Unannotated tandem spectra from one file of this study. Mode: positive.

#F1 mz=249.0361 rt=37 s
72.9543|26; 101.0090|12; 129.0035|98; 143.0195|71; 147.0143|61; 153.0034|64; 155.0191|50; 159.0142|29
167.0189|11; 171.0139|79; 173.0303|29; 183.0143|34; 185.0299|16; 189.0246|100; 201.0255|11; 219.0356|27
231.0352|20

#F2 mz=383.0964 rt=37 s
383.0966|100

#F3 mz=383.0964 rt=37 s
64.0828|1; 80.0732|1; 212.8528|1; 214.8507|3; 263.0663|1; 336.9584|2; 383.0955|100

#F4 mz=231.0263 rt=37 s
231.0259|100

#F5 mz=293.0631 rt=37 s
293.0626|100

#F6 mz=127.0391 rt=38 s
127.0392|100

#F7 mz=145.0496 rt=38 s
145.0496|100

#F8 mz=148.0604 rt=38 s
147.0652|100; 148.0604|87

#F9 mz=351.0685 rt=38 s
351.0688|100

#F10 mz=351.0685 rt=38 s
95.9054|2; 97.0370|3; 206.0552|3; 351.0688|100

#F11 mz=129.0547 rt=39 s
129.0547|100

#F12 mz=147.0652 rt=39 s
147.0652|100

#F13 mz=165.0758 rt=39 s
165.0758|100

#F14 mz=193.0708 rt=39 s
193.0707|100

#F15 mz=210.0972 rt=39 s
206.1024|5; 210.0971|100

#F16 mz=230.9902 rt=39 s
74.1008|69; 74.1047|66; 83.0598|53; 116.0709|100; 180.0673|63

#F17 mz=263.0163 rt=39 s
263.0162|100

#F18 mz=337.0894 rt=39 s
337.0893|100

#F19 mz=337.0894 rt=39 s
83.0516|1; 98.9844|1; 330.9464|1; 337.0888|100

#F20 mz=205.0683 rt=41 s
205.0680|100

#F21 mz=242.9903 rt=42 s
242.9901|100

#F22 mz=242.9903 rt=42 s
50.0887|38; 58.7513|37; 65.9494|34; 96.8349|69; 98.9846|100; 127.6370|41; 159.6852|35; 205.6535|32
216.3674|39; 233.3520|43

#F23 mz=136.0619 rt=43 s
136.0620|100

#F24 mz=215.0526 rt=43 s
215.0526|100

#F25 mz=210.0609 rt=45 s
210.0610|100

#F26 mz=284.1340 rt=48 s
284.1340|100

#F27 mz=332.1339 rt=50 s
330.1394|9; 332.1340|100

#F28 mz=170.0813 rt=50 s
170.0813|100

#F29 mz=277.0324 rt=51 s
277.0323|100

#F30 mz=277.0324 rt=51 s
57.0261|28; 70.0259|29; 114.0554|36; 148.8705|31; 277.0302|100
